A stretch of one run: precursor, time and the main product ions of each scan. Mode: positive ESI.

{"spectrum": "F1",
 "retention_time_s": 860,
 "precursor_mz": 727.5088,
 "peakList": [[179.102, 44], [184.073, 50], [205.084, 59], [219.206, 38], [233.084, 41], [235.097, 125], [242.284, 121], [251.090, 45], [279.084, 813], [280.091, 93], [297.096, 1000], [298.102, 93], [325.171, 43], [351.148, 99], [381.235, 48], [409.224, 265], [409.380, 45], [410.226, 79], [469.245, 90], [521.352, 89], [540.355, 40], [727.516, 422]]}

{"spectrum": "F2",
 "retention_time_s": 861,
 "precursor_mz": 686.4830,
 "peakList": [[205.086, 45], [223.095, 37], [233.079, 51], [251.090, 333], [252.094, 53], [269.101, 962], [270.104, 132], [307.153, 39], [308.147, 88], [309.149, 33], [311.111, 50], [325.163, 1000], [326.167, 189], [381.225, 99], [382.225, 37], [437.288, 176], [438.290, 46], [497.308, 101], [498.313, 34], [609.435, 102], [610.436, 44], [686.474, 46]]}

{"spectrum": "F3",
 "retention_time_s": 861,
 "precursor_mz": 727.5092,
 "peakList": [[121.100, 43], [143.080, 42], [184.071, 92], [191.180, 65], [233.078, 47], [251.097, 54], [269.100, 100], [279.086, 931], [279.136, 66], [280.084, 84], [297.094, 1000], [298.098, 137], [299.099, 44], [325.163, 92], [351.143, 48], [357.119, 56], [409.220, 182], [427.225, 41], [447.360, 40], [469.236, 73], [725.532, 42], [727.506, 391]]}

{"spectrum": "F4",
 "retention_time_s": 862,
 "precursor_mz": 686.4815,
 "peakList": [[205.085, 39], [233.079, 66], [251.090, 316], [252.093, 46], [269.101, 902], [270.105, 114], [307.151, 56], [308.147, 111], [309.151, 73], [311.110, 46], [325.164, 1000], [326.167, 189], [367.173, 36], [381.227, 84], [382.225, 40], [437.288, 204], [438.293, 56], [495.353, 40], [497.313, 93], [498.315, 38], [609.435, 95], [610.437, 39]]}

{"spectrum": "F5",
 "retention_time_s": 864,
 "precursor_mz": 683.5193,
 "peakList": [[251.090, 147], [269.101, 384], [288.122, 49], [290.141, 54], [306.133, 102], [307.140, 64], [308.148, 1000], [309.152, 203], [311.112, 58], [325.163, 373], [326.157, 110], [362.197, 41], [364.211, 267], [382.221, 327], [383.224, 63], [437.287, 84], [492.331, 56], [494.348, 293], [495.351, 76], [497.305, 43], [606.470, 74], [609.439, 49]]}

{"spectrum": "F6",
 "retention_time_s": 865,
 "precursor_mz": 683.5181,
 "peakList": [[244.135, 37], [251.090, 79], [262.144, 34], [269.100, 199], [288.120, 41], [290.136, 58], [306.132, 84], [307.143, 40], [308.149, 1000], [309.150, 170], [325.163, 215], [326.160, 92], [362.196, 32], [364.210, 249], [365.211, 47], [382.220, 265], [383.226, 58], [437.287, 43], [494.347, 251], [495.347, 69], [497.313, 37], [606.472, 52]]}

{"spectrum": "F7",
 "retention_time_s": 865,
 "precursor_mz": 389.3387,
 "peakList": [[91.055, 44], [93.070, 60], [119.087, 827], [120.090, 45], [121.099, 45], [123.084, 42], [129.061, 46], [137.095, 75], [147.079, 474], [149.023, 486], [149.097, 102], [149.131, 38], [150.025, 44], [150.105, 43], [165.091, 1000], [166.090, 88], [167.033, 187], [167.108, 69], [168.107, 54], [371.229, 38], [387.327, 34], [389.342, 271]]}

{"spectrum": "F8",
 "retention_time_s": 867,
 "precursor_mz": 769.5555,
 "peakList": [[295.119, 58], [316.154, 54], [334.164, 420], [335.168, 94], [350.161, 66], [352.174, 638], [353.176, 152], [390.226, 57], [394.186, 86], [406.223, 48], [408.236, 1000], [409.239, 214], [450.241, 47], [464.298, 100], [468.264, 83], [520.362, 203], [521.372, 63], [580.385, 187], [581.386, 67], [692.511, 95], [693.513, 49], [769.556, 163]]}

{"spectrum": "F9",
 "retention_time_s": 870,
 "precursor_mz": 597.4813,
 "peakList": [[161.059, 48], [179.069, 61], [189.054, 31], [192.137, 25], [207.064, 148], [225.075, 1000], [243.084, 58], [262.105, 57], [263.122, 36], [264.122, 328], [265.124, 47], [280.115, 36], [281.136, 250], [282.132, 103], [299.147, 247], [337.198, 64], [338.194, 160], [339.197, 27], [355.211, 38], [411.272, 209], [467.337, 21], [523.396, 31]]}

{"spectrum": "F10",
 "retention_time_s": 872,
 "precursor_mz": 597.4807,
 "peakList": [[161.059, 51], [179.069, 60], [192.137, 76], [207.064, 161], [225.075, 1000], [243.086, 75], [262.106, 115], [263.113, 37], [264.122, 646], [265.123, 117], [280.116, 61], [281.136, 216], [282.132, 200], [299.147, 180], [336.179, 44], [337.199, 86], [338.194, 276], [339.194, 42], [355.209, 42], [411.272, 250], [467.334, 36], [523.398, 36]]}

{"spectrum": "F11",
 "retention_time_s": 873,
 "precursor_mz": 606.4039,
 "peakList": [[161.060, 20], [163.077, 22], [168.039, 21], [179.068, 41], [197.076, 16], [207.062, 64], [225.074, 342], [226.079, 42], [227.086, 38], [281.132, 48], [299.146, 15], [433.246, 16], [493.272, 17], [493.305, 13], [545.378, 64], [546.385, 22], [574.185, 13], [603.435, 32], [604.450, 94], [606.406, 1000]]}

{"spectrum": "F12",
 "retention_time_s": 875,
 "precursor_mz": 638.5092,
 "peakList": [[89.063, 244], [109.099, 199], [135.113, 210], [168.041, 478], [189.087, 609], [190.164, 195], [191.177, 387], [205.193, 214], [207.099, 242], [232.064, 301], [255.231, 195], [264.123, 510], [409.386, 559], [410.387, 919], [411.386, 409], [493.327, 281], [597.466, 1000], [598.458, 680], [615.461, 266], [616.499, 315], [623.381, 261], [636.447, 347]]}

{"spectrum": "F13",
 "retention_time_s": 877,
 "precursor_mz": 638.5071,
 "peakList": [[95.084, 105], [151.009, 177], [168.036, 1000], [187.072, 138], [191.181, 125], [192.177, 123], [193.083, 105], [205.119, 95], [205.189, 115], [206.194, 91], [264.132, 134], [280.117, 105], [335.191, 141], [338.206, 165], [409.391, 194], [410.390, 203], [411.393, 116], [597.468, 371], [615.473, 87], [616.488, 149], [636.455, 115], [638.511, 211]]}

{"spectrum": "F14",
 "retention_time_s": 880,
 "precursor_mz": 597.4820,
 "peakList": [[190.121, 54], [192.137, 96], [207.061, 28], [220.097, 30], [225.076, 51], [236.127, 46], [262.106, 218], [263.110, 52], [264.121, 1000], [265.124, 172], [280.116, 121], [281.133, 77], [282.132, 415], [283.134, 76], [318.165, 35], [336.178, 75], [337.192, 46], [338.194, 331], [339.200, 59], [394.256, 39], [411.272, 27], [448.303, 46]]}

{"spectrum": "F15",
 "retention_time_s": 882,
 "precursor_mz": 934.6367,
 "peakList": [[219.174, 130], [259.168, 376], [260.171, 83], [415.175, 151], [471.237, 260], [527.300, 566], [528.303, 173], [581.238, 180], [583.359, 135], [637.300, 402], [638.302, 141], [639.424, 111], [675.353, 102], [693.362, 665], [694.365, 283], [731.417, 150], [749.425, 1000], [750.428, 444], [751.429, 112], [805.487, 287], [806.492, 131], [934.636, 970]]}

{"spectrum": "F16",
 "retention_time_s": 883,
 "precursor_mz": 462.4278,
 "peakList": [[95.087, 46], [109.102, 26], [111.115, 27], [137.130, 23], [149.132, 25], [151.151, 26], [161.130, 27], [175.145, 25], [189.163, 31], [193.195, 47], [201.091, 95], [201.161, 51], [215.176, 33], [219.173, 64], [219.208, 63], [233.191, 25], [369.352, 53], [409.382, 469], [410.386, 148], [427.392, 1000], [428.395, 339], [429.402, 48]]}

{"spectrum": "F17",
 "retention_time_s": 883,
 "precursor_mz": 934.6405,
 "peakList": [[259.168, 114], [415.174, 107], [471.237, 153], [527.301, 310], [528.303, 106], [581.238, 113], [583.362, 84], [637.301, 253], [638.304, 95], [639.424, 71], [675.352, 70], [693.364, 415], [694.367, 174], [731.415, 119], [732.418, 55], [749.427, 742], [750.429, 281], [751.432, 67], [805.488, 176], [806.491, 94], [861.549, 52], [934.642, 1000]]}

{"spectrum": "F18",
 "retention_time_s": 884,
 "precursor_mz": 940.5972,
 "peakList": [[416.180, 73], [417.179, 68], [472.240, 85], [473.242, 89], [528.303, 125], [529.306, 222], [530.310, 130], [583.244, 69], [638.299, 65], [639.306, 145], [640.310, 160], [695.364, 168], [696.373, 255], [697.374, 58], [734.424, 84], [751.429, 266], [752.435, 380], [753.439, 163], [808.498, 110], [937.646, 540], [938.648, 273], [940.595, 1000]]}

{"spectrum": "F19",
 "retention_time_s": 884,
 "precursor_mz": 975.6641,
 "peakList": [[130.162, 5], [205.121, 30], [206.129, 6], [219.180, 13], [259.166, 15], [261.177, 6], [459.185, 9], [487.259, 7], [527.309, 22], [528.301, 6], [553.294, 13], [571.316, 8], [581.232, 9], [662.306, 8], [693.356, 12], [719.362, 11], [749.432, 24], [774.445, 9], [775.406, 6], [861.550, 5], [973.644, 12], [975.665, 1000]]}

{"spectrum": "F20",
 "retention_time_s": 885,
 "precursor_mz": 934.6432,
 "peakList": [[415.175, 112], [471.237, 133], [527.302, 418], [528.304, 92], [581.238, 102], [583.362, 81], [637.302, 403], [638.304, 100], [639.425, 73], [675.353, 76], [693.366, 726], [694.367, 222], [695.369, 44], [731.416, 135], [732.417, 64], [749.429, 1000], [750.430, 440], [751.432, 73], [805.491, 273], [806.493, 108], [861.550, 55], [934.640, 499]]}

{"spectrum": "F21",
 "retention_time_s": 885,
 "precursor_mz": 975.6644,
 "peakList": [[149.068, 6], [205.125, 11], [219.173, 8], [259.166, 6], [527.298, 6], [528.327, 6], [570.308, 6], [581.260, 5], [637.312, 5], [683.428, 7], [693.361, 15], [719.364, 7], [749.426, 17], [775.431, 12], [805.496, 6], [973.653, 10], [975.665, 1000]]}

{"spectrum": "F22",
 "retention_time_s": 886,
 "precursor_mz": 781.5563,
 "peakList": [[300.160, 26], [318.168, 33], [328.151, 35], [346.164, 344], [347.167, 76], [364.173, 487], [365.177, 81], [402.225, 68], [420.236, 1000], [421.239, 280], [422.238, 37], [476.297, 50], [480.256, 49], [532.362, 229], [533.364, 57], [592.385, 168], [593.392, 71], [704.508, 87], [705.525, 78], [706.543, 29], [765.576, 26], [781.558, 102]]}

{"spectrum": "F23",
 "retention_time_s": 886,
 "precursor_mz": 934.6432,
 "peakList": [[415.175, 97], [471.238, 118], [527.301, 401], [528.304, 88], [581.237, 102], [583.361, 78], [637.302, 361], [638.304, 95], [639.424, 71], [675.352, 75], [693.365, 699], [694.366, 204], [695.368, 42], [731.415, 126], [732.418, 63], [749.429, 1000], [750.431, 428], [751.432, 71], [805.490, 271], [806.491, 107], [861.550, 58], [934.640, 515]]}

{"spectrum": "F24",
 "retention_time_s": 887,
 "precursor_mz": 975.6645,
 "peakList": [[124.085, 7], [149.057, 7], [205.120, 24], [219.169, 12], [459.190, 6], [663.286, 6], [693.364, 6], [719.371, 14], [749.415, 6], [775.408, 8], [975.663, 1000]]}

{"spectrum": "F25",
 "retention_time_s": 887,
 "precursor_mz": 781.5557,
 "peakList": [[300.157, 31], [318.169, 36], [328.151, 26], [346.164, 435], [347.166, 71], [364.173, 480], [365.177, 110], [402.222, 45], [420.236, 1000], [421.240, 241], [462.241, 27], [476.300, 63], [480.256, 76], [481.260, 29], [532.361, 187], [533.365, 61], [592.384, 160], [593.387, 65], [704.506, 98], [705.516, 68], [765.562, 35], [781.558, 112]]}

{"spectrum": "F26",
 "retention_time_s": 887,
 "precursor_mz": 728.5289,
 "peakList": [[184.073, 21], [207.099, 54], [230.141, 17], [235.095, 67], [251.090, 29], [261.073, 27], [279.085, 459], [280.087, 69], [297.095, 1000], [298.096, 151], [299.097, 14], [315.107, 33], [336.144, 15], [339.103, 19], [409.220, 234], [410.221, 53], [427.230, 42], [428.233, 18], [521.357, 22], [539.354, 51], [540.358, 26], [651.479, 33]]}

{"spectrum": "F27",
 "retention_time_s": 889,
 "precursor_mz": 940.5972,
 "peakList": [[409.380, 15], [410.381, 9], [455.312, 25], [455.346, 76], [456.352, 10], [472.241, 14], [473.241, 14], [528.299, 31], [529.306, 25], [530.308, 13], [638.301, 12], [639.306, 21], [640.320, 12], [695.363, 20], [696.365, 24], [751.432, 19], [752.437, 44], [753.434, 24], [808.497, 10], [937.656, 74], [938.654, 61], [940.596, 1000]]}

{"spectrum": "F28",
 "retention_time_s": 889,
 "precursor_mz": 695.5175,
 "peakList": [[152.006, 36], [211.042, 96], [256.130, 40], [274.138, 42], [292.153, 24], [302.135, 63], [303.139, 19], [320.148, 1000], [321.151, 222], [322.151, 29], [338.156, 75], [376.210, 365], [377.215, 64], [394.220, 317], [395.224, 65], [432.273, 20], [506.347, 313], [507.350, 107], [508.356, 17], [618.470, 52], [619.470, 27], [695.513, 19]]}

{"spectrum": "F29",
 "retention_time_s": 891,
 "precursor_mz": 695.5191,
 "peakList": [[152.005, 35], [211.042, 151], [256.131, 39], [274.143, 43], [292.151, 29], [302.136, 76], [320.147, 1000], [321.150, 199], [322.153, 22], [338.158, 68], [358.201, 16], [376.209, 312], [377.210, 69], [394.220, 344], [395.224, 85], [450.286, 19], [506.346, 289], [507.349, 94], [508.354, 16], [618.474, 63], [619.472, 19], [695.524, 19]]}

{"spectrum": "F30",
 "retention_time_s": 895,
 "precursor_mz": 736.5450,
 "peakList": [[97.066, 38], [123.023, 34], [181.047, 204], [184.071, 34], [249.914, 43], [258.146, 103], [292.209, 37], [304.148, 41], [320.142, 141], [348.142, 1000], [349.153, 95], [366.157, 166], [367.161, 65], [376.197, 65], [460.262, 42], [478.277, 165], [479.281, 54], [506.356, 57], [590.406, 76], [733.485, 299], [734.492, 737], [736.542, 859]]}

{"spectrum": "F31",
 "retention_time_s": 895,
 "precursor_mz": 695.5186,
 "peakList": [[211.043, 25], [256.131, 34], [274.141, 45], [292.152, 37], [302.137, 76], [303.134, 14], [320.148, 1000], [321.151, 215], [322.152, 25], [338.158, 78], [376.210, 241], [377.214, 62], [394.221, 238], [395.223, 50], [432.269, 25], [450.282, 14], [506.346, 258], [507.347, 78], [562.410, 23], [618.471, 48], [619.470, 13], [695.514, 14]]}

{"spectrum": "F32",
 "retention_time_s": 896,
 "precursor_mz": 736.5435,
 "peakList": [[113.136, 53], [132.897, 27], [144.110, 29], [153.052, 27], [168.035, 47], [181.048, 91], [258.147, 149], [304.146, 45], [313.266, 28], [320.151, 83], [347.908, 33], [348.140, 526], [349.150, 60], [366.146, 83], [394.206, 28], [409.378, 83], [478.276, 122], [590.405, 66], [634.778, 29], [733.482, 128], [734.486, 385], [736.546, 1000]]}

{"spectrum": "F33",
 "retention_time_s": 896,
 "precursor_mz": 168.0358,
 "peakList": [[81.075, 94], [86.060, 111], [106.103, 88], [109.002, 71], [115.075, 96], [123.081, 101], [125.090, 294], [126.071, 252], [126.970, 59], [149.055, 59], [149.106, 53], [150.064, 122], [150.969, 71], [151.011, 1000], [151.072, 70], [151.097, 312], [152.080, 75], [153.096, 34], [168.037, 874]]}

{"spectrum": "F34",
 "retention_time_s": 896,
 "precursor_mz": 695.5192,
 "peakList": [[256.132, 27], [274.142, 46], [292.153, 24], [302.137, 68], [320.148, 1000], [321.150, 194], [322.152, 26], [338.158, 84], [339.160, 16], [358.197, 22], [376.210, 253], [377.212, 58], [394.219, 250], [395.222, 57], [432.271, 30], [450.280, 17], [506.345, 253], [507.349, 88], [508.349, 17], [562.407, 26], [618.470, 39], [695.517, 18]]}

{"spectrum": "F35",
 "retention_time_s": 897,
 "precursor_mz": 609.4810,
 "peakList": [[121.066, 43], [125.034, 18], [147.115, 16], [174.127, 59], [175.110, 13], [177.127, 37], [202.121, 45], [204.136, 331], [205.140, 48], [248.125, 30], [250.142, 40], [266.135, 12], [276.121, 1000], [277.125, 164], [294.131, 335], [295.134, 68], [350.194, 658], [351.199, 132], [352.199, 24], [406.253, 14], [462.320, 41], [463.322, 22]]}

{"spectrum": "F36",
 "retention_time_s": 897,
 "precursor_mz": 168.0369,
 "peakList": [[85.069, 81], [89.061, 192], [109.000, 69], [109.062, 81], [111.076, 58], [113.942, 37], [124.085, 172], [125.087, 409], [126.056, 34], [126.977, 98], [130.904, 63], [137.070, 67], [149.072, 142], [149.089, 198], [150.066, 150], [150.076, 224], [151.009, 1000], [151.199, 44], [152.014, 75], [168.037, 489]]}

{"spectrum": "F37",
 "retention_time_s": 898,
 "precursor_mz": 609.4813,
 "peakList": [[121.065, 59], [135.080, 15], [147.115, 23], [150.091, 18], [174.127, 67], [177.127, 22], [202.122, 35], [204.137, 344], [205.140, 56], [248.127, 26], [250.142, 53], [266.136, 23], [276.121, 1000], [277.125, 171], [278.126, 29], [294.131, 373], [295.135, 79], [350.194, 644], [351.197, 130], [406.255, 13], [462.322, 49], [463.318, 14]]}

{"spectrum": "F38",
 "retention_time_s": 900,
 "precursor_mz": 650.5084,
 "peakList": [[98.109, 25], [117.093, 27], [145.095, 23], [146.057, 40], [149.131, 45], [151.008, 60], [167.038, 84], [167.079, 34], [168.038, 482], [169.037, 31], [175.128, 44], [242.286, 83], [243.281, 43], [276.125, 47], [291.218, 33], [294.133, 54], [323.294, 102], [423.392, 55], [647.459, 134], [648.451, 1000], [648.636, 58], [650.504, 71]]}

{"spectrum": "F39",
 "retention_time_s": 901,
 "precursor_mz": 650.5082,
 "peakList": [[117.093, 34], [128.947, 32], [139.086, 25], [151.008, 170], [162.995, 43], [165.062, 42], [165.918, 55], [168.036, 493], [185.077, 25], [191.177, 40], [193.198, 29], [204.141, 60], [242.286, 81], [276.122, 112], [294.130, 31], [323.299, 48], [335.246, 28], [517.317, 24], [536.322, 27], [647.452, 95], [648.450, 1000], [648.628, 43]]}

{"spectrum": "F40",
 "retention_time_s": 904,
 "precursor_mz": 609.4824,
 "peakList": [[113.132, 15], [121.064, 53], [135.079, 13], [147.115, 26], [150.089, 15], [174.126, 54], [177.126, 30], [202.122, 49], [204.137, 378], [205.140, 49], [248.126, 35], [250.141, 45], [266.136, 26], [276.121, 1000], [277.125, 194], [278.126, 21], [294.131, 458], [295.133, 76], [350.194, 376], [351.197, 84], [406.257, 41], [462.319, 22]]}

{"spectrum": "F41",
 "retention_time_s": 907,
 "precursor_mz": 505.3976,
 "peakList": [[143.084, 182], [149.094, 163], [165.052, 151], [199.110, 372], [205.192, 145], [217.119, 526], [227.104, 207], [245.117, 792], [301.211, 208], [329.244, 793], [330.249, 185], [375.252, 958], [409.382, 160], [427.387, 368], [447.349, 169], [465.372, 211], [466.363, 144], [469.398, 161], [487.379, 1000], [488.379, 232], [489.388, 162], [503.385, 154]]}

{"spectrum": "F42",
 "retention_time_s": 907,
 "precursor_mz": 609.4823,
 "peakList": [[121.064, 53], [147.117, 21], [150.092, 12], [168.037, 17], [174.126, 43], [177.125, 30], [202.122, 48], [204.137, 355], [205.141, 52], [248.126, 35], [250.143, 35], [266.138, 26], [276.121, 1000], [277.125, 193], [278.125, 16], [294.131, 471], [295.135, 77], [350.193, 396], [351.197, 99], [352.200, 14], [406.255, 30], [462.318, 14]]}

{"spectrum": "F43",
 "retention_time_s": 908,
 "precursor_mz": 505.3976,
 "peakList": [[109.101, 236], [137.132, 206], [165.053, 636], [199.109, 334], [217.125, 450], [245.114, 798], [263.128, 184], [301.214, 188], [329.242, 984], [330.243, 189], [357.238, 232], [375.248, 652], [376.248, 291], [427.387, 227], [443.343, 246], [447.342, 185], [465.364, 287], [469.402, 234], [487.375, 1000], [488.377, 478], [489.416, 389], [503.394, 494]]}

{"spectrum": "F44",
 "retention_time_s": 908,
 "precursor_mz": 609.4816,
 "peakList": [[121.063, 41], [147.115, 14], [168.036, 86], [174.128, 50], [177.125, 43], [202.121, 35], [204.137, 288], [205.140, 67], [248.127, 25], [250.146, 53], [251.148, 16], [266.138, 27], [276.120, 1000], [277.124, 181], [278.123, 31], [294.132, 509], [295.134, 77], [350.194, 475], [351.195, 52], [406.259, 34], [462.320, 17], [592.447, 17]]}

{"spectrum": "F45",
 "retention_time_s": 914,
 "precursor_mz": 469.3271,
 "peakList": [[89.062, 16], [95.083, 14], [123.082, 23], [125.025, 16], [149.132, 16], [153.055, 15], [163.141, 16], [163.147, 19], [165.090, 21], [169.127, 13], [181.087, 13], [191.183, 21], [205.195, 28], [207.101, 177], [208.101, 30], [217.194, 21], [247.132, 28], [247.233, 13], [273.256, 14], [409.384, 15], [467.349, 151], [469.326, 1000]]}

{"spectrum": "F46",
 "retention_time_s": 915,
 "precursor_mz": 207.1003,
 "peakList": [[84.050, 88], [104.047, 60], [121.073, 20], [124.095, 47], [136.087, 57], [147.053, 36], [147.893, 40], [148.047, 48], [148.084, 107], [149.071, 148], [150.062, 45], [150.098, 47], [161.083, 40], [165.090, 331], [165.111, 1000], [166.099, 187], [171.099, 36], [172.041, 51], [190.028, 59]]}

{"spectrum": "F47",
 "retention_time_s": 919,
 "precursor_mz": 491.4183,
 "peakList": [[91.056, 52], [137.063, 172], [177.052, 141], [195.064, 88], [203.186, 84], [223.118, 102], [233.023, 51], [248.207, 68], [410.413, 53], [419.233, 58], [433.348, 67], [449.374, 79], [457.391, 69], [474.429, 63], [475.288, 117], [475.399, 1000], [476.400, 248], [477.304, 121], [477.391, 74], [489.313, 431], [489.392, 103], [489.431, 95]]}

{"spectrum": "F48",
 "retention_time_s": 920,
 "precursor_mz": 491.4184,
 "peakList": [[83.023, 43], [95.087, 58], [123.079, 89], [149.092, 102], [165.087, 79], [175.143, 52], [177.058, 104], [195.062, 94], [196.068, 74], [256.237, 41], [449.392, 49], [457.383, 98], [473.350, 108], [473.382, 80], [475.291, 83], [475.393, 1000], [476.400, 277], [476.471, 58], [477.279, 50], [477.396, 70], [489.313, 80], [489.419, 135]]}

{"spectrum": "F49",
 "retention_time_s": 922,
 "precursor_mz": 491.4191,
 "peakList": [[149.097, 163], [177.054, 254], [178.042, 50], [195.063, 320], [196.067, 62], [223.118, 54], [363.176, 48], [370.352, 43], [421.231, 43], [429.337, 57], [433.364, 47], [453.367, 58], [457.389, 75], [473.365, 81], [474.366, 67], [475.400, 1000], [476.400, 608], [477.292, 91], [477.392, 118], [489.347, 260], [489.391, 76], [491.421, 79]]}

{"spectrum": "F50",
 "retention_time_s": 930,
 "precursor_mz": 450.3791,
 "peakList": [[85.104, 47], [93.069, 27], [95.085, 24], [107.049, 102], [108.053, 20], [121.098, 26], [142.167, 23], [149.020, 62], [149.094, 438], [150.025, 31], [150.098, 37], [165.087, 21], [167.031, 27], [167.104, 58], [267.267, 76], [295.298, 26], [319.261, 25], [415.351, 42], [417.376, 23], [419.364, 38], [448.346, 20], [450.376, 1000]]}

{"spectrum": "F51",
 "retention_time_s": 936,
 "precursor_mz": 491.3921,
 "peakList": [[97.101, 18], [111.117, 22], [125.130, 12], [137.057, 60], [145.025, 21], [171.012, 11], [177.053, 1000], [178.056, 110], [179.068, 49], [195.064, 885], [196.067, 112], [197.073, 14], [457.379, 13], [473.360, 549], [473.415, 38], [474.363, 191], [475.397, 223], [475.464, 11], [476.400, 77], [477.386, 13], [489.314, 44]]}

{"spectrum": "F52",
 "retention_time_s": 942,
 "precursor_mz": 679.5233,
 "peakList": [[189.163, 37], [191.180, 36], [279.135, 43], [335.192, 240], [336.198, 46], [353.204, 116], [391.258, 297], [392.262, 61], [409.268, 88], [409.381, 235], [465.329, 1000], [466.333, 321], [467.338, 65], [521.394, 409], [522.397, 142], [549.391, 141], [550.384, 35], [567.398, 46], [595.464, 71], [605.448, 46], [663.442, 37], [679.517, 406]]}

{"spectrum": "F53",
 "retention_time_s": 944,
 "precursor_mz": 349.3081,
 "peakList": [[81.073, 41], [91.053, 134], [93.070, 1000], [94.077, 35], [95.049, 51], [95.086, 236], [99.115, 33], [107.088, 95], [111.081, 289], [121.063, 302], [123.082, 42], [139.072, 453], [141.095, 33], [226.204, 33], [230.138, 298], [231.136, 40], [248.145, 37], [257.215, 50], [288.324, 37], [290.161, 195], [291.150, 42], [313.270, 69]]}

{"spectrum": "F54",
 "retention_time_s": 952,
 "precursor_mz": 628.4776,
 "peakList": [[149.057, 93], [151.076, 61], [169.048, 140], [195.064, 146], [197.078, 106], [221.042, 220], [223.059, 141], [239.053, 637], [240.057, 64], [241.069, 1000], [242.071, 80], [257.064, 79], [295.115, 334], [297.130, 731], [313.126, 294], [315.141, 230], [369.188, 243], [370.191, 64], [371.204, 299], [425.251, 160], [427.264, 91], [481.316, 73]]}

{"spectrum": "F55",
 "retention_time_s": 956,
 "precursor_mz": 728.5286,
 "peakList": [[207.100, 35], [235.095, 125], [237.072, 92], [255.085, 156], [279.084, 754], [280.088, 87], [297.096, 246], [298.100, 45], [353.157, 1000], [354.161, 189], [367.211, 125], [409.220, 444], [410.220, 89], [427.229, 44], [465.283, 188], [466.285, 61], [539.356, 360], [540.357, 85], [541.363, 33], [595.419, 149], [596.419, 52], [651.480, 38]]}

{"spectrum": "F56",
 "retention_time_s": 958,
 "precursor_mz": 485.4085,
 "peakList": [[95.086, 70], [109.101, 116], [135.117, 57], [147.117, 55], [149.131, 79], [163.146, 59], [177.162, 162], [189.162, 149], [191.177, 130], [203.178, 213], [205.192, 55], [217.194, 89], [219.208, 57], [245.222, 70], [257.221, 65], [407.364, 452], [408.367, 149], [425.376, 1000], [426.378, 363], [427.382, 57], [447.356, 126], [465.367, 128]]}

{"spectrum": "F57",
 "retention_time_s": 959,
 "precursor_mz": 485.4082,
 "peakList": [[95.086, 63], [109.101, 87], [135.117, 76], [149.131, 62], [163.146, 86], [177.162, 149], [189.161, 139], [191.178, 120], [203.178, 176], [205.195, 79], [217.193, 103], [219.209, 46], [231.208, 46], [245.222, 80], [257.224, 47], [407.365, 368], [408.369, 150], [425.376, 1000], [426.378, 366], [427.381, 65], [447.359, 75], [465.367, 108]]}

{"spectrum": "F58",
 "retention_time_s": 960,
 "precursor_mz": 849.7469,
 "peakList": [[95.086, 26], [109.101, 58], [135.116, 32], [149.131, 33], [163.147, 36], [177.163, 80], [189.162, 86], [191.178, 101], [201.162, 25], [203.178, 141], [205.193, 38], [217.193, 87], [219.209, 25], [231.209, 26], [245.224, 56], [257.224, 28], [297.255, 23], [407.365, 310], [408.368, 106], [425.377, 1000], [426.380, 289], [427.382, 39]]}

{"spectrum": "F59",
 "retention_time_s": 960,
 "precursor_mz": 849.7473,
 "peakList": [[109.101, 50], [121.100, 23], [135.116, 31], [149.131, 33], [163.147, 42], [177.162, 75], [189.162, 89], [191.178, 104], [201.162, 24], [203.178, 141], [205.193, 37], [217.193, 84], [219.209, 27], [221.189, 25], [231.208, 25], [245.224, 61], [257.224, 30], [407.366, 301], [408.369, 97], [425.377, 1000], [426.380, 269], [427.383, 35]]}

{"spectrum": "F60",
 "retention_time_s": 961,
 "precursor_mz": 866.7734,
 "peakList": [[109.101, 26], [127.111, 13], [135.116, 15], [149.132, 16], [163.147, 24], [177.163, 39], [189.162, 51], [191.178, 26], [203.178, 62], [205.193, 16], [217.193, 20], [219.209, 16], [231.208, 15], [245.225, 53], [257.224, 21], [407.366, 169], [408.369, 52], [425.377, 1000], [426.380, 267], [427.381, 37], [442.402, 126], [443.406, 41]]}

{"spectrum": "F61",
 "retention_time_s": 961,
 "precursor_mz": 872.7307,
 "peakList": [[426.377, 20], [427.381, 24], [428.382, 13], [447.358, 1000], [448.361, 385], [449.363, 56], [465.368, 989], [466.372, 355], [467.375, 68], [488.384, 37], [489.387, 12], [872.732, 56]]}

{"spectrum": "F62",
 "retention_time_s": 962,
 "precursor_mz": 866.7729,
 "peakList": [[109.101, 23], [127.112, 13], [135.116, 13], [149.131, 15], [163.147, 23], [177.162, 34], [189.162, 46], [191.178, 24], [203.178, 56], [205.193, 17], [217.193, 19], [219.208, 13], [231.208, 14], [245.224, 51], [257.224, 20], [407.365, 162], [408.368, 49], [425.377, 1000], [426.380, 248], [427.383, 34], [442.402, 122], [443.406, 37]]}

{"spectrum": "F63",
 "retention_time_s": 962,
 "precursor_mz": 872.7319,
 "peakList": [[426.380, 35], [427.384, 35], [428.385, 18], [447.358, 984], [448.361, 338], [449.362, 53], [465.368, 1000], [466.372, 374], [466.441, 10], [467.374, 56], [488.385, 37], [489.385, 12], [872.731, 50]]}

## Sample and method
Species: Euphorbia milii
MS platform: Maxis II q-TOF
Preparation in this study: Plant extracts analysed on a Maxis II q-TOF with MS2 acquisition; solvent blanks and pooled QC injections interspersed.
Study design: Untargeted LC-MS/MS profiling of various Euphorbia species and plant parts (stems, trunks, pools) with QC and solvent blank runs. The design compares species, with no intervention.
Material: stem
Study: Various plant parts
Keywords: Euphorbia, LC-MS
